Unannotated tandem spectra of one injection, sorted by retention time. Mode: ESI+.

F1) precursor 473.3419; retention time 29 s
Mz=46.0679 | h=21; Mz=72.0887 | h=21; Mz=74.0962 | h=21; Mz=95.0536 | h=21; Mz=109.0996 | h=25; Mz=111.0754 | h=21; Mz=119.0896 | h=21; Mz=121.1039 | h=21; Mz=172.1192 | h=50; Mz=348.1140 | h=25; Mz=411.2630 | h=25; Mz=455.1149 | h=25; Mz=456.3419 | h=25; Mz=473.3350 | h=100

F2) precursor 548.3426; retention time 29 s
Mz=89.0653 | h=25; Mz=120.9972 | h=25; Mz=177.1142 | h=50; Mz=195.1203 | h=25; Mz=258.0113 | h=25; Mz=261.0902 | h=25; Mz=283.1755 | h=50; Mz=289.0800 | h=25; Mz=305.1378 | h=25; Mz=382.9093 | h=50; Mz=384.9166 | h=75; Mz=411.9044 | h=75; Mz=412.9147 | h=75; Mz=451.3633 | h=100

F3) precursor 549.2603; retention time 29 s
Mz=95.0879 | h=50; Mz=133.0739 | h=50; Mz=172.1155 | h=50; Mz=185.0446 | h=50; Mz=246.1249 | h=50; Mz=272.1216 | h=50; Mz=283.1779 | h=50; Mz=307.1072 | h=100; Mz=313.2275 | h=50; Mz=370.2051 | h=100; Mz=401.9209 | h=50; Mz=440.2459 | h=100; Mz=469.1466 | h=100; Mz=549.2544 | h=100

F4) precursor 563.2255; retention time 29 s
Mz=126.0226 | h=18; Mz=219.2116 | h=18; Mz=246.1139 | h=18; Mz=285.2437 | h=18; Mz=306.1746 | h=18; Mz=375.1642 | h=18; Mz=452.3670 | h=18; Mz=483.0948 | h=18; Mz=483.3327 | h=18; Mz=491.1618 | h=18; Mz=501.2192 | h=18; Mz=545.2077 | h=91; Mz=548.2043 | h=55; Mz=563.2203 | h=100

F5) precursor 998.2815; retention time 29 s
Mz=223.0650 | h=15; Mz=266.9951 | h=10; Mz=281.0607 | h=10; Mz=295.0985 | h=10; Mz=297.0813 | h=15; Mz=299.0708 | h=10; Mz=355.0676 | h=40; Mz=371.0979 | h=100; Mz=429.0808 | h=31; Mz=445.1185 | h=89; Mz=503.1055 | h=30; Mz=519.1393 | h=20; Mz=963.2253 | h=20; Mz=998.2854 | h=24

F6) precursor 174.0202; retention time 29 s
Mz=45.9842 | h=100; Mz=59.0473 | h=100; Mz=61.0047 | h=100; Mz=62.9851 | h=50; Mz=67.0466 | h=50; Mz=70.0586 | h=100; Mz=72.0354 | h=50; Mz=75.0199 | h=100; Mz=85.0300 | h=50; Mz=86.0554 | h=50; Mz=91.0400 | h=50; Mz=114.0741 | h=100; Mz=118.0525 | h=50; Mz=145.0755 | h=50

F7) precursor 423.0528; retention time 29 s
Mz=233.0041 | h=10; Mz=247.0252 | h=17; Mz=259.0235 | h=41; Mz=273.0381 | h=10; Mz=275.0200 | h=100; Mz=277.0349 | h=10; Mz=287.0218 | h=13; Mz=289.0418 | h=10; Mz=297.0353 | h=10; Mz=317.0218 | h=16; Mz=319.0392 | h=13; Mz=331.0476 | h=13; Mz=359.0347 | h=13; Mz=377.0446 | h=47

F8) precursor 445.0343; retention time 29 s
Mz=59.0530 | h=4; Mz=73.0488 | h=32; Mz=109.0718 | h=4; Mz=147.0682 | h=40; Mz=207.0433 | h=7; Mz=275.0223 | h=11; Mz=324.9802 | h=14; Mz=341.0112 | h=100; Mz=359.0267 | h=18; Mz=367.0080 | h=7; Mz=377.0446 | h=7; Mz=399.0327 | h=7; Mz=417.0484 | h=7; Mz=427.0282 | h=7

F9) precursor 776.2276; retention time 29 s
Mz=149.0466 | h=4; Mz=223.0650 | h=22; Mz=281.0513 | h=29; Mz=297.0837 | h=18; Mz=341.0138 | h=7; Mz=355.0729 | h=41; Mz=361.2668 | h=5; Mz=371.1006 | h=100; Mz=415.0334 | h=5; Mz=429.0895 | h=26; Mz=445.1185 | h=39; Mz=503.0992 | h=21; Mz=519.1393 | h=5; Mz=663.4462 | h=7

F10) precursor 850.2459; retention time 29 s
Mz=167.0521 | h=3; Mz=221.0882 | h=3; Mz=223.0587 | h=12; Mz=281.0513 | h=17; Mz=297.0789 | h=16; Mz=341.0112 | h=9; Mz=355.0650 | h=65; Mz=371.0952 | h=100; Mz=429.0837 | h=29; Mz=445.1155 | h=60; Mz=503.0960 | h=17; Mz=519.1393 | h=9; Mz=577.1219 | h=3; Mz=850.2520 | h=3

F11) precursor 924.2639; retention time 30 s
Mz=167.0575 | h=3; Mz=221.0903 | h=3; Mz=223.0608 | h=11; Mz=281.0536 | h=7; Mz=297.0886 | h=7; Mz=341.0138 | h=5; Mz=355.0623 | h=37; Mz=371.1006 | h=100; Mz=429.0895 | h=32; Mz=445.1155 | h=52; Mz=503.1024 | h=13; Mz=519.1265 | h=13; Mz=889.2098 | h=8; Mz=924.2578 | h=15

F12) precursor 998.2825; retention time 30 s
Mz=223.0671 | h=9; Mz=281.0536 | h=9; Mz=295.1057 | h=6; Mz=297.0862 | h=6; Mz=355.0676 | h=25; Mz=371.0952 | h=89; Mz=429.0808 | h=40; Mz=445.1155 | h=100; Mz=503.1024 | h=29; Mz=519.1393 | h=11; Mz=577.1389 | h=6; Mz=651.1393 | h=6; Mz=924.2749 | h=6; Mz=963.2427 | h=11

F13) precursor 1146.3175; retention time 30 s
Mz=281.0489 | h=19; Mz=297.0862 | h=19; Mz=355.0809 | h=29; Mz=369.1082 | h=10; Mz=371.1033 | h=100; Mz=372.0894 | h=10; Mz=429.0779 | h=39; Mz=445.1185 | h=100; Mz=503.1024 | h=19; Mz=519.1265 | h=19; Mz=520.1003 | h=10; Mz=963.2340 | h=29; Mz=998.2676 | h=39; Mz=1111.2885 | h=19

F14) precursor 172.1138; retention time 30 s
Mz=41.0257 | h=33; Mz=55.0508 | h=33; Mz=57.0676 | h=67; Mz=58.0591 | h=33; Mz=59.9861 | h=33; Mz=67.0478 | h=33; Mz=68.0468 | h=33; Mz=69.0274 | h=67; Mz=72.0354 | h=67; Mz=81.0618 | h=100; Mz=95.0793 | h=67; Mz=100.0620 | h=67; Mz=109.0944 | h=67; Mz=127.0628 | h=67

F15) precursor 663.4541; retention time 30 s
Mz=67.0587 | h=11; Mz=189.1676 | h=16; Mz=201.1631 | h=11; Mz=259.1954 | h=11; Mz=267.2202 | h=11; Mz=285.2176 | h=11; Mz=333.2450 | h=16; Mz=335.2720 | h=11; Mz=359.2477 | h=16; Mz=361.2802 | h=11; Mz=551.3312 | h=46; Mz=607.3853 | h=100; Mz=619.4553 | h=16; Mz=654.4748 | h=16

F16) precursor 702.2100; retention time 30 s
Mz=73.0500 | h=5; Mz=149.0483 | h=5; Mz=223.0671 | h=40; Mz=266.9974 | h=6; Mz=281.0536 | h=20; Mz=297.0789 | h=25; Mz=341.0138 | h=24; Mz=351.2200 | h=6; Mz=355.0650 | h=88; Mz=371.0979 | h=100; Mz=429.0866 | h=67; Mz=445.1125 | h=73; Mz=635.4111 | h=12; Mz=663.4353 | h=6

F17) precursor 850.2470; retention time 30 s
Mz=167.0575 | h=6; Mz=221.0819 | h=6; Mz=223.0692 | h=12; Mz=281.0536 | h=14; Mz=297.0886 | h=14; Mz=341.0138 | h=12; Mz=355.0650 | h=63; Mz=371.1006 | h=100; Mz=429.0808 | h=23; Mz=445.1066 | h=62; Mz=503.1024 | h=12; Mz=519.1362 | h=14; Mz=577.1051 | h=9; Mz=850.2479 | h=9

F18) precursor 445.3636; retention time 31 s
Mz=57.0709 | h=2; Mz=73.0487 | h=47; Mz=83.0883 | h=2; Mz=109.1083 | h=4; Mz=137.1309 | h=2; Mz=139.0779 | h=2; Mz=147.0663 | h=37; Mz=149.0480 | h=4; Mz=165.0905 | h=10; Mz=207.0348 | h=8; Mz=281.0554 | h=4; Mz=324.9770 | h=12; Mz=341.0157 | h=100; Mz=359.0313 | h=5

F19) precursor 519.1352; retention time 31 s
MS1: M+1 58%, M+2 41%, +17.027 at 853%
Mz=133.0915 | h=7; Mz=137.0684 | h=7; Mz=147.0697 | h=13; Mz=163.1104 | h=7; Mz=177.0466 | h=7; Mz=207.0368 | h=7; Mz=221.0815 | h=7; Mz=223.0646 | h=7; Mz=281.0460 | h=100; Mz=324.9795 | h=13; Mz=326.9483 | h=13; Mz=341.0157 | h=42; Mz=359.0207 | h=13; Mz=415.0297 | h=20

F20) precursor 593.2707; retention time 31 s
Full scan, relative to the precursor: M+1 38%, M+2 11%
Mz=433.2350 | h=2; Mz=461.2291 | h=17; Mz=477.2555 | h=8; Mz=489.2567 | h=8; Mz=503.2337 | h=100; Mz=505.2469 | h=4; Mz=533.2472 | h=69; Mz=534.2439 | h=9; Mz=550.2417 | h=3; Mz=551.2542 | h=10; Mz=593.2642 | h=8

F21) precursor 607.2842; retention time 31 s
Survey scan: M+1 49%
Mz=414.1770 | h=3; Mz=461.2260 | h=18; Mz=477.2585 | h=9; Mz=489.2505 | h=6; Mz=503.2337 | h=100; Mz=505.2596 | h=3; Mz=533.2407 | h=56; Mz=534.2569 | h=9; Mz=547.2297 | h=8; Mz=550.2384 | h=3; Mz=551.2442 | h=9; Mz=565.2386 | h=5; Mz=593.2607 | h=8; Mz=607.2836 | h=20

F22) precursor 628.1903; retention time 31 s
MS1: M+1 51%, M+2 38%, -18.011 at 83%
Mz=133.0883 | h=6; Mz=223.0646 | h=33; Mz=267.0015 | h=4; Mz=281.0484 | h=11; Mz=297.0735 | h=13; Mz=333.2417 | h=4; Mz=341.0157 | h=17; Mz=355.0669 | h=100; Mz=371.0999 | h=70; Mz=415.2587 | h=4; Mz=429.0858 | h=17; Mz=445.1205 | h=12; Mz=535.2513 | h=8; Mz=607.2732 | h=6

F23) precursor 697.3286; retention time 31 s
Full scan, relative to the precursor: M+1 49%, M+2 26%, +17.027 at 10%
Mz=183.1015 | h=7; Mz=416.2444 | h=14; Mz=533.2537 | h=14; Mz=534.2537 | h=14; Mz=535.2610 | h=34; Mz=536.2238 | h=14; Mz=549.2466 | h=20; Mz=550.2549 | h=34; Mz=551.2542 | h=20; Mz=552.2477 | h=27; Mz=573.2517 | h=14; Mz=605.2733 | h=14; Mz=633.2826 | h=14; Mz=665.2884 | h=100

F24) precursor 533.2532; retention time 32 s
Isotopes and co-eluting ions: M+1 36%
Mz=461.2333 | h=1; Mz=477.2567 | h=1; Mz=503.2382 | h=4; Mz=505.2514 | h=2; Mz=533.2486 | h=100

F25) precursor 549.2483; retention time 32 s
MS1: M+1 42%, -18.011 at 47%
Mz=461.2484 | h=1; Mz=476.2227 | h=1; Mz=477.2567 | h=1; Mz=493.2572 | h=1; Mz=503.2413 | h=2; Mz=505.2514 | h=3; Mz=506.2184 | h=1; Mz=507.2307 | h=1; Mz=517.1819 | h=1; Mz=519.2325 | h=4; Mz=521.2454 | h=7; Mz=531.2321 | h=1; Mz=533.2518 | h=43; Mz=549.2415 | h=100

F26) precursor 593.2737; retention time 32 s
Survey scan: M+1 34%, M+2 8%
Mz=109.1026 | h=2; Mz=433.2361 | h=2; Mz=461.2272 | h=21; Mz=477.2628 | h=11; Mz=487.2397 | h=1; Mz=489.2549 | h=11; Mz=503.2382 | h=100; Mz=505.2451 | h=3; Mz=533.2454 | h=69; Mz=534.2550 | h=7; Mz=550.2464 | h=1; Mz=551.2556 | h=7; Mz=581.3871 | h=5; Mz=593.2726 | h=7

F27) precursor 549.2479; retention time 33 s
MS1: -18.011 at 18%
Mz=109.1012 | h=4; Mz=149.0981 | h=1; Mz=173.0978 | h=1; Mz=263.1744 | h=1; Mz=319.2025 | h=2; Mz=476.2196 | h=2; Mz=505.2514 | h=2; Mz=507.2339 | h=1; Mz=519.2292 | h=6; Mz=521.2454 | h=7; Mz=531.2354 | h=7; Mz=532.3306 | h=1; Mz=534.2485 | h=2; Mz=549.2415 | h=100

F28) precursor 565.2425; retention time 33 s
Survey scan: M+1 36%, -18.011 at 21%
Mz=400.1960 | h=7; Mz=505.2135 | h=26; Mz=519.2421 | h=8; Mz=521.2485 | h=5; Mz=523.2429 | h=11; Mz=532.2075 | h=9; Mz=533.2518 | h=16; Mz=534.2583 | h=7; Mz=537.2410 | h=7; Mz=547.2278 | h=100; Mz=548.2309 | h=17; Mz=549.2415 | h=34; Mz=550.2068 | h=6; Mz=565.2401 | h=86

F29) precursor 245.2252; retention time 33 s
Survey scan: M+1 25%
Mz=43.0184 | h=67; Mz=67.0576 | h=67; Mz=69.0714 | h=67; Mz=79.0588 | h=100; Mz=81.0718 | h=100; Mz=91.0577 | h=67; Mz=95.0852 | h=67; Mz=105.0732 | h=67; Mz=109.1070 | h=67; Mz=111.0917 | h=67; Mz=119.0881 | h=67; Mz=121.1008 | h=67; Mz=147.1228 | h=67; Mz=149.1307 | h=67

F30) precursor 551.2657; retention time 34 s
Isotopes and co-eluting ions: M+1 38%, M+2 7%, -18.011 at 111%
Mz=450.2148 | h=2; Mz=462.2297 | h=1; Mz=504.2443 | h=2; Mz=506.2437 | h=1; Mz=507.2655 | h=2; Mz=509.2519 | h=1; Mz=523.2653 | h=3; Mz=533.2518 | h=1; Mz=534.2582 | h=3; Mz=536.2349 | h=1; Mz=551.2589 | h=100

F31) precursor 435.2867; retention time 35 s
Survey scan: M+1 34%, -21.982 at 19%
Mz=43.0203 | h=3; Mz=91.0590 | h=4; Mz=107.0879 | h=3; Mz=109.0645 | h=11; Mz=119.0881 | h=100; Mz=120.0916 | h=6; Mz=126.0243 | h=2; Mz=133.1016 | h=3; Mz=135.0803 | h=5; Mz=143.0908 | h=2; Mz=151.0797 | h=2; Mz=201.1254 | h=2; Mz=255.1797 | h=2; Mz=435.2921 | h=3

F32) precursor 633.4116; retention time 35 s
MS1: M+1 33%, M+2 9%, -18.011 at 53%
Mz=139.1147 | h=10; Mz=163.1090 | h=8; Mz=165.0910 | h=10; Mz=181.1240 | h=19; Mz=203.1473 | h=18; Mz=221.1531 | h=86; Mz=357.0434 | h=8; Mz=523.3459 | h=15; Mz=547.2181 | h=15; Mz=565.2336 | h=34; Mz=583.2558 | h=10; Mz=615.4019 | h=34; Mz=625.2648 | h=8; Mz=633.4047 | h=100

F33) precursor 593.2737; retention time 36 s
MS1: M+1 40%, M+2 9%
Mz=119.0881 | h=5; Mz=135.0852 | h=1; Mz=433.2217 | h=1; Mz=461.2274 | h=21; Mz=477.2599 | h=11; Mz=487.2429 | h=1; Mz=489.2519 | h=11; Mz=503.2352 | h=100; Mz=505.2484 | h=5; Mz=533.2422 | h=72; Mz=534.2584 | h=12; Mz=550.2433 | h=3; Mz=551.2623 | h=11

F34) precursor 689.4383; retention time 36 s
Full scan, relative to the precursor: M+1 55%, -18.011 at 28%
Mz=109.1027 | h=29; Mz=149.0982 | h=8; Mz=215.1405 | h=8; Mz=229.1550 | h=8; Mz=461.2213 | h=17; Mz=477.2753 | h=10; Mz=489.2550 | h=10; Mz=503.2415 | h=100; Mz=533.2422 | h=61; Mz=534.2520 | h=17; Mz=551.2491 | h=22; Mz=593.2557 | h=10; Mz=657.4014 | h=10; Mz=671.4045 | h=10

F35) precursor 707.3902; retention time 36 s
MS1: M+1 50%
Mz=86.0959 | h=5; Mz=109.1041 | h=9; Mz=119.0835 | h=2; Mz=120.0809 | h=2; Mz=149.0982 | h=3; Mz=155.1065 | h=2; Mz=180.1023 | h=23; Mz=293.1852 | h=100; Mz=409.2425 | h=6; Mz=415.2055 | h=3; Mz=433.2773 | h=2; Mz=483.3115 | h=2; Mz=657.4086 | h=2; Mz=689.4426 | h=3

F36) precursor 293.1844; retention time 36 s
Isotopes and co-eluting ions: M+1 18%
Mz=44.0522 | h=4; Mz=69.0713 | h=4; Mz=86.0998 | h=100; Mz=91.0563 | h=2; Mz=100.0794 | h=2; Mz=101.0602 | h=3; Mz=120.0808 | h=100; Mz=121.0683 | h=2; Mz=146.1172 | h=6; Mz=163.0784 | h=3; Mz=180.1041 | h=24; Mz=197.0764 | h=2; Mz=212.2336 | h=2; Mz=254.2443 | h=8

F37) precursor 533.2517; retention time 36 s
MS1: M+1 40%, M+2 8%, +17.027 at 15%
Mz=86.0985 | h=4; Mz=105.0732 | h=2; Mz=106.0767 | h=1; Mz=146.1206 | h=9; Mz=147.1211 | h=3; Mz=461.2331 | h=1; Mz=477.2534 | h=1; Mz=503.2411 | h=4; Mz=505.2512 | h=2; Mz=533.2484 | h=100

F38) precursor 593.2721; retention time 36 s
Mz=146.1206 | h=5; Mz=433.2331 | h=1; Mz=461.2210 | h=11; Mz=477.2596 | h=5; Mz=489.2547 | h=5; Mz=503.2411 | h=57; Mz=505.2544 | h=4; Mz=533.2452 | h=100; Mz=534.2581 | h=7; Mz=551.2587 | h=6

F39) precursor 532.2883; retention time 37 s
Mz=57.0710 | h=2; Mz=86.0985 | h=28; Mz=89.0639 | h=5; Mz=105.0717 | h=22; Mz=121.0668 | h=7; Mz=133.0885 | h=7; Mz=146.1206 | h=100; Mz=165.0891 | h=3; Mz=177.1105 | h=4; Mz=267.1192 | h=2; Mz=277.2150 | h=7; Mz=387.1779 | h=2; Mz=403.2264 | h=7; Mz=515.3522 | h=7

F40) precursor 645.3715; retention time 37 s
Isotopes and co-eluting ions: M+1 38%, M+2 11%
Mz=86.0998 | h=37; Mz=89.0626 | h=3; Mz=105.0717 | h=20; Mz=121.0668 | h=7; Mz=133.0869 | h=4; Mz=146.1172 | h=100; Mz=259.2000 | h=97; Mz=277.2220 | h=6; Mz=321.2393 | h=4; Mz=387.1696 | h=4; Mz=403.2348 | h=10; Mz=515.3490 | h=11; Mz=532.2299 | h=16; Mz=532.3920 | h=4

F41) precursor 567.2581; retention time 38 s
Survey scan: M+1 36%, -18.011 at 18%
Mz=202.0890 | h=2; Mz=320.1722 | h=1; Mz=463.2422 | h=2; Mz=465.2224 | h=1; Mz=505.2575 | h=1; Mz=506.2435 | h=1; Mz=507.2242 | h=1; Mz=519.2323 | h=1; Mz=523.2715 | h=2; Mz=539.2556 | h=1; Mz=549.2413 | h=17; Mz=550.2297 | h=3; Mz=552.2324 | h=2; Mz=567.2529 | h=100

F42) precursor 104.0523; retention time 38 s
Mz=41.0416 | h=29; Mz=43.0350 | h=29; Mz=44.0532 | h=33; Mz=46.0689 | h=29; Mz=55.0468 | h=29; Mz=56.0512 | h=29; Mz=58.0733 | h=33; Mz=61.0139 | h=100; Mz=69.0772 | h=29; Mz=71.0734 | h=29; Mz=78.0424 | h=29; Mz=86.1011 | h=33

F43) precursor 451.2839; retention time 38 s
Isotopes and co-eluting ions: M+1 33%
Mz=43.0203 | h=31; Mz=91.0549 | h=31; Mz=93.0707 | h=46; Mz=95.0509 | h=46; Mz=105.0703 | h=31; Mz=107.0879 | h=46; Mz=109.0644 | h=100; Mz=119.0896 | h=77; Mz=163.1089 | h=95; Mz=167.0775 | h=62; Mz=175.1114 | h=46; Mz=195.1419 | h=46; Mz=215.1465 | h=77; Mz=433.2594 | h=62

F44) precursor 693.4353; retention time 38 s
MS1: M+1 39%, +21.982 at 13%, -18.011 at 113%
Mz=67.0564 | h=12; Mz=109.1041 | h=100; Mz=119.0911 | h=12; Mz=121.1054 | h=12; Mz=149.1015 | h=20; Mz=167.1102 | h=15; Mz=179.1059 | h=15; Mz=189.1310 | h=15; Mz=207.1343 | h=15; Mz=233.1565 | h=15; Mz=299.1996 | h=15; Mz=429.2730 | h=20; Mz=581.3903 | h=26; Mz=599.4012 | h=54

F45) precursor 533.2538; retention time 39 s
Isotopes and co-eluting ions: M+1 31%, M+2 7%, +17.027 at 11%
Mz=461.2295 | h=33; Mz=503.2373 | h=100; Mz=505.2600 | h=61

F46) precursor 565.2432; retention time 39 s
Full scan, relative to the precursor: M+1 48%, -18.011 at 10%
Mz=400.1953 | h=4; Mz=414.1716 | h=3; Mz=476.2127 | h=3; Mz=504.2339 | h=2; Mz=505.2253 | h=12; Mz=519.2252 | h=3; Mz=523.2227 | h=7; Mz=532.1968 | h=5; Mz=533.2477 | h=65; Mz=537.2401 | h=3; Mz=547.2269 | h=69; Mz=548.2332 | h=11; Mz=550.2092 | h=4; Mz=565.2391 | h=100

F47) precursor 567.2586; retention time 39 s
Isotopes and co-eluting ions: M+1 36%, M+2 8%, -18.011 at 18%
Mz=320.1743 | h=2; Mz=463.2386 | h=2; Mz=505.2600 | h=1; Mz=506.2492 | h=1; Mz=507.2330 | h=1; Mz=519.2284 | h=1; Mz=523.2580 | h=2; Mz=539.2679 | h=1; Mz=547.2335 | h=3; Mz=549.2438 | h=17; Mz=550.2290 | h=2; Mz=552.2217 | h=3; Mz=565.2391 | h=4; Mz=567.2522 | h=100

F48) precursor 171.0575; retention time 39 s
Mz=55.0603 | h=2; Mz=56.0543 | h=4; Mz=68.0543 | h=3; Mz=72.0493 | h=2; Mz=83.0627 | h=3; Mz=95.0618 | h=19; Mz=96.0728 | h=37; Mz=97.0782 | h=5; Mz=109.0804 | h=100; Mz=123.0570 | h=3; Mz=124.0676 | h=9; Mz=127.0357 | h=58; Mz=128.0450 | h=60; Mz=142.0602 | h=8

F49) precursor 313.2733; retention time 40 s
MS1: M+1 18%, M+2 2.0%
Mz=55.0571 | h=18; Mz=57.0731 | h=22; Mz=67.0563 | h=23; Mz=69.0724 | h=60; Mz=71.0875 | h=36; Mz=81.0717 | h=64; Mz=83.0883 | h=57; Mz=85.1038 | h=18; Mz=95.0878 | h=100; Mz=97.1017 | h=14; Mz=109.1039 | h=53; Mz=120.0822 | h=46; Mz=123.1193 | h=16; Mz=313.2744 | h=21

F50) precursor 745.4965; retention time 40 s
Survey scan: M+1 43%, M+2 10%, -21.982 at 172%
Mz=120.9692 | h=1; Mz=313.2719 | h=100; Mz=433.2296 | h=75; Mz=551.5021 | h=3; Mz=687.4907 | h=2; Mz=727.4734 | h=2; Mz=745.4885 | h=93

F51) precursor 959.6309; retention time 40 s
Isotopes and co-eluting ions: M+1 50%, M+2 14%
Mz=120.0822 | h=6; Mz=237.1232 | h=100; Mz=313.2719 | h=14; Mz=433.2325 | h=6; Mz=745.4885 | h=11

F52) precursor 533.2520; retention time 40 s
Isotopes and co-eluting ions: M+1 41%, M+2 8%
Mz=503.2413 | h=1; Mz=505.2513 | h=1; Mz=533.2485 | h=100

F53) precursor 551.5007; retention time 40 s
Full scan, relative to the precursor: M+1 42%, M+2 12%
Mz=81.0718 | h=1; Mz=83.0884 | h=2; Mz=95.0866 | h=4; Mz=97.1060 | h=1; Mz=109.1026 | h=4; Mz=111.1169 | h=4; Mz=137.1345 | h=1; Mz=504.2411 | h=3; Mz=505.2577 | h=2; Mz=507.2750 | h=2; Mz=523.2589 | h=2; Mz=533.2518 | h=100; Mz=534.2517 | h=9; Mz=551.4997 | h=33

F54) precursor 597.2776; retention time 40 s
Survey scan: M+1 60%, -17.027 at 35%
Mz=284.1389 | h=8; Mz=296.1352 | h=5; Mz=300.1265 | h=6; Mz=301.1401 | h=24; Mz=302.1505 | h=15; Mz=505.2166 | h=15; Mz=523.2299 | h=11; Mz=535.2656 | h=5; Mz=547.2212 | h=62; Mz=548.2308 | h=10; Mz=562.2405 | h=5; Mz=565.2368 | h=100; Mz=579.2713 | h=20; Mz=597.2703 | h=41

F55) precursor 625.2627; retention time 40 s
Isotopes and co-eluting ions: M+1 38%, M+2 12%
Mz=296.1352 | h=1; Mz=400.2015 | h=4; Mz=414.1780 | h=2; Mz=505.2103 | h=4; Mz=532.2009 | h=2; Mz=535.2006 | h=1; Mz=537.2409 | h=1; Mz=547.2278 | h=42; Mz=550.2167 | h=5; Mz=565.2368 | h=100; Mz=583.2488 | h=25; Mz=597.2668 | h=2; Mz=607.2436 | h=5; Mz=625.2610 | h=12

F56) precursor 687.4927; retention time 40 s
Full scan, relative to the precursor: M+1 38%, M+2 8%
Mz=95.0866 | h=10; Mz=109.1012 | h=7; Mz=155.0120 | h=19; Mz=195.0477 | h=10; Mz=211.0418 | h=20; Mz=221.2241 | h=10; Mz=375.2351 | h=14; Mz=393.2266 | h=10; Mz=449.2582 | h=10; Mz=505.2103 | h=10; Mz=547.2245 | h=87; Mz=565.2368 | h=100; Mz=583.2419 | h=52; Mz=625.2610 | h=15

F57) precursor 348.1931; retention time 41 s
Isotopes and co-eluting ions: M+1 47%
Mz=56.0512 | h=7; Mz=61.0139 | h=3; Mz=69.0714 | h=2; Mz=86.0998 | h=100; Mz=95.0619 | h=4; Mz=98.0987 | h=2; Mz=104.0530 | h=15; Mz=124.0897 | h=9; Mz=172.1174 | h=28; Mz=191.1540 | h=30; Mz=199.1870 | h=5; Mz=208.1833 | h=21; Mz=217.1382 | h=32; Mz=223.0756 | h=3

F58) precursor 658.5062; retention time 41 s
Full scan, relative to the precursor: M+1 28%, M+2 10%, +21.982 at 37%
Mz=45.0370 | h=13; Mz=86.0972 | h=9; Mz=89.0626 | h=62; Mz=133.0902 | h=100; Mz=165.0927 | h=13; Mz=177.1087 | h=74; Mz=221.1342 | h=13; Mz=309.1943 | h=17; Mz=371.2280 | h=13; Mz=415.2368 | h=17; Mz=459.2766 | h=88; Mz=580.3812 | h=13; Mz=641.4760 | h=22; Mz=658.5077 | h=75

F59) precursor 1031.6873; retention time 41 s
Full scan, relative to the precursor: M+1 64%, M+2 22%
Mz=89.0613 | h=11; Mz=133.0918 | h=5; Mz=155.0732 | h=5; Mz=177.1162 | h=16; Mz=308.1006 | h=5; Mz=309.1819 | h=100; Mz=313.2625 | h=5; Mz=336.1991 | h=5; Mz=371.2118 | h=5; Mz=459.2766 | h=16; Mz=563.2106 | h=5; Mz=641.4760 | h=22; Mz=658.5185 | h=16; Mz=1031.7010 | h=16

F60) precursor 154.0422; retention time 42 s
Mz=42.0379 | h=12; Mz=43.0193 | h=2; Mz=56.0533 | h=41; Mz=68.9837 | h=1; Mz=77.0450 | h=3; Mz=84.0828 | h=2; Mz=86.0124 | h=10; Mz=91.0603 | h=1; Mz=100.0260 | h=7; Mz=108.0834 | h=1; Mz=112.0818 | h=1; Mz=127.0358 | h=100

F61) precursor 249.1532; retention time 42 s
Mz=44.0522 | h=1; Mz=69.0713 | h=9; Mz=86.1011 | h=100; Mz=104.0744 | h=3; Mz=120.0823 | h=2

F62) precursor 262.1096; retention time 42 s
Mz=55.0572 | h=100; Mz=108.9984 | h=67; Mz=109.1026 | h=67; Mz=111.0798 | h=67; Mz=120.0823 | h=67; Mz=124.0756 | h=33; Mz=126.0226 | h=67; Mz=128.0690 | h=67; Mz=138.0212 | h=67; Mz=178.0187 | h=67; Mz=180.1380 | h=67; Mz=216.0750 | h=67; Mz=220.0509 | h=67; Mz=234.1230 | h=67

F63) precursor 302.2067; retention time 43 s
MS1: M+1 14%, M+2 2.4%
Mz=55.0582 | h=2; Mz=69.0725 | h=1; Mz=72.0839 | h=63; Mz=86.0997 | h=100; Mz=185.1650 | h=12; Mz=189.1250 | h=3

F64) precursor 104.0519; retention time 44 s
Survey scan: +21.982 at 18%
Mz=41.0461 | h=50; Mz=42.0397 | h=43; Mz=43.0461 | h=43; Mz=44.0560 | h=100; Mz=45.0361 | h=43; Mz=51.0246 | h=43; Mz=56.0522 | h=50; Mz=58.0722 | h=50; Mz=60.0517 | h=43; Mz=61.0160 | h=50; Mz=69.0807 | h=43; Mz=70.0711 | h=43; Mz=71.0805 | h=50; Mz=77.0414 | h=43

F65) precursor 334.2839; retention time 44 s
Mz=72.0839 | h=54; Mz=86.0985 | h=100; Mz=104.0544 | h=18; Mz=124.0866 | h=6; Mz=158.1012 | h=7; Mz=169.1309 | h=13; Mz=172.1118 | h=14; Mz=185.1670 | h=10; Mz=189.1213 | h=5; Mz=191.1520 | h=23; Mz=203.1251 | h=8; Mz=208.1812 | h=15; Mz=217.1360 | h=11; Mz=334.2796 | h=12

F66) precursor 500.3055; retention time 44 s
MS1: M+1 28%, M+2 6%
Mz=59.0519 | h=6; Mz=86.0985 | h=100; Mz=89.0586 | h=6; Mz=135.0802 | h=6; Mz=157.0956 | h=12; Mz=185.0943 | h=72; Mz=196.0951 | h=6; Mz=199.1789 | h=9; Mz=203.1432 | h=15; Mz=204.1378 | h=6; Mz=227.1723 | h=9; Mz=233.1608 | h=6; Mz=270.1802 | h=43; Mz=298.1723 | h=87

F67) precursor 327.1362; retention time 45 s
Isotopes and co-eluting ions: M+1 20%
Mz=59.0519 | h=7; Mz=69.0725 | h=9; Mz=72.0816 | h=9; Mz=81.0693 | h=7; Mz=91.0603 | h=7; Mz=98.9858 | h=100; Mz=104.0529 | h=9; Mz=109.1041 | h=7; Mz=119.0513 | h=9; Mz=125.0967 | h=7; Mz=136.0767 | h=78; Mz=147.0512 | h=11; Mz=164.0759 | h=11; Mz=179.0721 | h=7

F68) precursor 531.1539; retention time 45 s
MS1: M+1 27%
Mz=72.0828 | h=6; Mz=98.9872 | h=3; Mz=109.1011 | h=3; Mz=136.0767 | h=6; Mz=146.1154 | h=3; Mz=203.1311 | h=3; Mz=217.1629 | h=3; Mz=235.1498 | h=3; Mz=314.2805 | h=3; Mz=384.9166 | h=3; Mz=489.1428 | h=5; Mz=513.1979 | h=3; Mz=513.3253 | h=3; Mz=531.1541 | h=100

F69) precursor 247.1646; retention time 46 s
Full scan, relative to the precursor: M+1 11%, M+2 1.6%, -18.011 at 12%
Mz=43.0562 | h=2; Mz=44.0522 | h=6; Mz=56.0522 | h=12; Mz=60.0463 | h=1; Mz=69.0737 | h=1; Mz=74.0624 | h=28; Mz=84.0468 | h=6; Mz=86.0998 | h=100; Mz=116.0726 | h=20; Mz=134.0826 | h=15; Mz=144.0674 | h=2; Mz=146.1206 | h=1

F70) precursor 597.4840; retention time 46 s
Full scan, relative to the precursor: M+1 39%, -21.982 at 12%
Mz=95.0879 | h=40; Mz=109.1041 | h=40; Mz=119.0835 | h=27; Mz=134.0842 | h=27; Mz=189.1233 | h=67; Mz=199.1136 | h=40; Mz=301.1425 | h=89; Mz=302.1554 | h=53; Mz=313.2749 | h=67; Mz=562.2338 | h=67; Mz=565.2400 | h=53; Mz=579.2543 | h=100; Mz=579.3795 | h=53; Mz=580.2423 | h=40

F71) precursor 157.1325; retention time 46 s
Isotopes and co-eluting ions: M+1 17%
Mz=43.0221 | h=11; Mz=44.0504 | h=23; Mz=44.9823 | h=11; Mz=55.0583 | h=11; Mz=58.0733 | h=11; Mz=69.0737 | h=23; Mz=70.0641 | h=11; Mz=73.0032 | h=11; Mz=81.0427 | h=11; Mz=101.0800 | h=23; Mz=117.0572 | h=23; Mz=128.0611 | h=23; Mz=130.0678 | h=23; Mz=146.0611 | h=100

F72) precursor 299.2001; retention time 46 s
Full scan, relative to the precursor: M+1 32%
Mz=57.0732 | h=60; Mz=69.0737 | h=60; Mz=79.0575 | h=60; Mz=81.0731 | h=80; Mz=83.0872 | h=80; Mz=91.0563 | h=100; Mz=93.0734 | h=100; Mz=95.0879 | h=100; Mz=105.0761 | h=60; Mz=117.0724 | h=80; Mz=119.0881 | h=80; Mz=137.0621 | h=80; Mz=147.1228 | h=80; Mz=283.0456 | h=80

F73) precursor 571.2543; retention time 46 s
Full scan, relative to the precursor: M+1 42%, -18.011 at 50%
Mz=86.1011 | h=20; Mz=89.0640 | h=20; Mz=132.1047 | h=31; Mz=133.0886 | h=20; Mz=180.1022 | h=20; Mz=203.1432 | h=100; Mz=213.1641 | h=20; Mz=242.1093 | h=31; Mz=247.1578 | h=31; Mz=356.2550 | h=31; Mz=372.2277 | h=31; Mz=427.1881 | h=69; Mz=553.2269 | h=76; Mz=571.2529 | h=62

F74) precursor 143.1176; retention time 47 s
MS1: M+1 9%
Mz=42.0360 | h=8; Mz=43.0220 | h=23; Mz=44.0540 | h=8; Mz=55.0613 | h=16; Mz=56.0564 | h=23; Mz=67.0575 | h=8; Mz=70.0675 | h=8; Mz=72.0839 | h=16; Mz=74.0272 | h=100; Mz=84.0531 | h=23; Mz=85.0338 | h=16; Mz=91.0562 | h=16; Mz=102.0656 | h=16; Mz=128.0689 | h=16

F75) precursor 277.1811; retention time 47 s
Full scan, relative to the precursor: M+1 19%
Mz=67.0598 | h=5; Mz=70.0675 | h=6; Mz=79.0574 | h=17; Mz=81.0730 | h=42; Mz=84.0505 | h=8; Mz=91.0562 | h=7; Mz=93.0733 | h=15; Mz=95.0892 | h=5; Mz=98.0637 | h=11; Mz=107.0863 | h=6; Mz=109.0643 | h=16; Mz=111.0427 | h=5; Mz=116.0739 | h=7; Mz=137.0619 | h=100

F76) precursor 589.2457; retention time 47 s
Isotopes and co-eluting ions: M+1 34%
Mz=545.2497 | h=100

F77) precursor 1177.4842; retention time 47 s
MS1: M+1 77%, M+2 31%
Mz=545.2399 | h=1; Mz=589.2361 | h=100

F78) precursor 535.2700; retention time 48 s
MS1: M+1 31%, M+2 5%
Mz=435.2502 | h=19; Mz=447.2196 | h=18; Mz=507.2711 | h=100; Mz=533.6113 | h=20

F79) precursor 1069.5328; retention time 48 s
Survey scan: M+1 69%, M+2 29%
Mz=535.2616 | h=100

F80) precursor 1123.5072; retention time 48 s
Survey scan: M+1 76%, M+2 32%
Mz=534.2607 | h=1; Mz=535.2649 | h=100; Mz=536.2602 | h=1; Mz=589.2294 | h=24

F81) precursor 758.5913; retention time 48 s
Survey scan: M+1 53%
Mz=474.3746 | h=100

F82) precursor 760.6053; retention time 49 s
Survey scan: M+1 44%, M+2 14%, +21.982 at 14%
Mz=474.3685 | h=2; Mz=758.5795 | h=100

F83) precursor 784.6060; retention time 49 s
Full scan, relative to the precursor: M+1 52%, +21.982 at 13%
Mz=474.3746 | h=1; Mz=500.3979 | h=1; Mz=760.5934 | h=100

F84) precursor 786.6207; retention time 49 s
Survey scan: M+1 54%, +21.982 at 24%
Mz=89.0625 | h=5; Mz=137.0635 | h=2; Mz=231.1201 | h=2; Mz=245.1292 | h=2; Mz=306.1940 | h=2; Mz=387.2494 | h=2; Mz=433.2472 | h=5; Mz=476.2588 | h=2; Mz=500.3948 | h=5; Mz=502.3992 | h=5; Mz=520.3594 | h=5; Mz=522.3777 | h=2; Mz=784.4297 | h=5; Mz=784.5989 | h=100

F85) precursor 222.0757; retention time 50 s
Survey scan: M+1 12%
Mz=41.0443 | h=6; Mz=43.0211 | h=12; Mz=68.0497 | h=12; Mz=87.0477 | h=100; Mz=96.0715 | h=18; Mz=109.0790 | h=50; Mz=119.0512 | h=12; Mz=121.0667 | h=18; Mz=123.0555 | h=12; Mz=127.0341 | h=29; Mz=128.0403 | h=42; Mz=148.0787 | h=12; Mz=171.0588 | h=18; Mz=222.0795 | h=12

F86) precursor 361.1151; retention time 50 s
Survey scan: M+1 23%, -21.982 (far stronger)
Mz=72.0827 | h=25; Mz=79.0612 | h=25; Mz=86.1010 | h=25; Mz=100.0779 | h=25; Mz=121.0667 | h=25; Mz=129.1015 | h=25; Mz=132.0464 | h=25; Mz=144.0689 | h=50; Mz=148.0770 | h=50; Mz=149.0791 | h=25; Mz=159.0708 | h=25; Mz=163.0818 | h=25; Mz=164.0847 | h=25; Mz=361.1117 | h=100

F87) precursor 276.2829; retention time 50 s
Mz=57.0731 | h=6; Mz=70.0675 | h=8; Mz=71.0887 | h=3; Mz=88.0785 | h=17; Mz=89.0824 | h=3; Mz=102.0926 | h=5; Mz=106.0881 | h=13; Mz=107.0906 | h=2; Mz=108.0920 | h=3; Mz=230.2513 | h=3; Mz=256.2623 | h=20; Mz=258.2706 | h=5; Mz=274.2721 | h=100; Mz=276.2795 | h=31

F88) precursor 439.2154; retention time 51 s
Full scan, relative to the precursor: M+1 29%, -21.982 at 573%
Mz=45.0379 | h=4; Mz=89.0678 | h=8; Mz=133.0916 | h=12; Mz=134.0921 | h=4; Mz=149.0687 | h=4; Mz=151.0863 | h=4; Mz=152.0551 | h=4; Mz=170.1391 | h=4; Mz=198.1547 | h=4; Mz=240.1515 | h=8; Mz=395.1790 | h=8; Mz=421.2021 | h=12; Mz=425.2176 | h=12; Mz=439.2110 | h=100

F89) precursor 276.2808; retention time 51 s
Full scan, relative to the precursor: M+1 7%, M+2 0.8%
Mz=43.0562 | h=2; Mz=57.0720 | h=7; Mz=70.0675 | h=10; Mz=71.0887 | h=2; Mz=88.0772 | h=17; Mz=89.0797 | h=3; Mz=102.0940 | h=7; Mz=106.0896 | h=12; Mz=107.0921 | h=2; Mz=230.2471 | h=4; Mz=256.2646 | h=32; Mz=258.2706 | h=6; Mz=274.2768 | h=100; Mz=276.2795 | h=42

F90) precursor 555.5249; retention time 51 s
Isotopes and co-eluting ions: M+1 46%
Mz=114.0690 | h=1; Mz=146.1170 | h=1; Mz=169.1069 | h=1; Mz=183.1434 | h=1; Mz=219.1406 | h=1; Mz=256.2600 | h=6; Mz=274.2651 | h=1; Mz=275.2784 | h=1; Mz=281.2630 | h=2; Mz=282.2584 | h=50; Mz=314.2053 | h=4; Mz=342.3173 | h=1; Mz=409.2388 | h=2; Mz=555.5256 | h=100

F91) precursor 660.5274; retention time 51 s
Mz=45.0379 | h=1; Mz=89.0678 | h=1; Mz=117.0920 | h=1; Mz=185.1246 | h=2; Mz=203.1409 | h=3; Mz=253.1740 | h=1; Mz=256.2646 | h=1; Mz=274.2744 | h=100; Mz=282.2608 | h=7; Mz=298.2083 | h=3; Mz=387.2520 | h=3; Mz=555.3567 | h=2; Mz=555.5157 | h=26; Mz=588.2030 | h=2

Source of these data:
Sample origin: Haliotis discus hannai
Acquired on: ABI Sciex 5600 TripleTOF
Material: hepatopancreas
Treatment: 31 °C acute heat for 3 hours
Method: positive ion mode, HILIC
Acclimation: 30 °C for 62 days
Run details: chromatography: HILIC; Acquity UPLC BEH Amide (100 x 2.1mm, 1.7µm); heat exposure: group H exposure to 31°C for 3hours
Study: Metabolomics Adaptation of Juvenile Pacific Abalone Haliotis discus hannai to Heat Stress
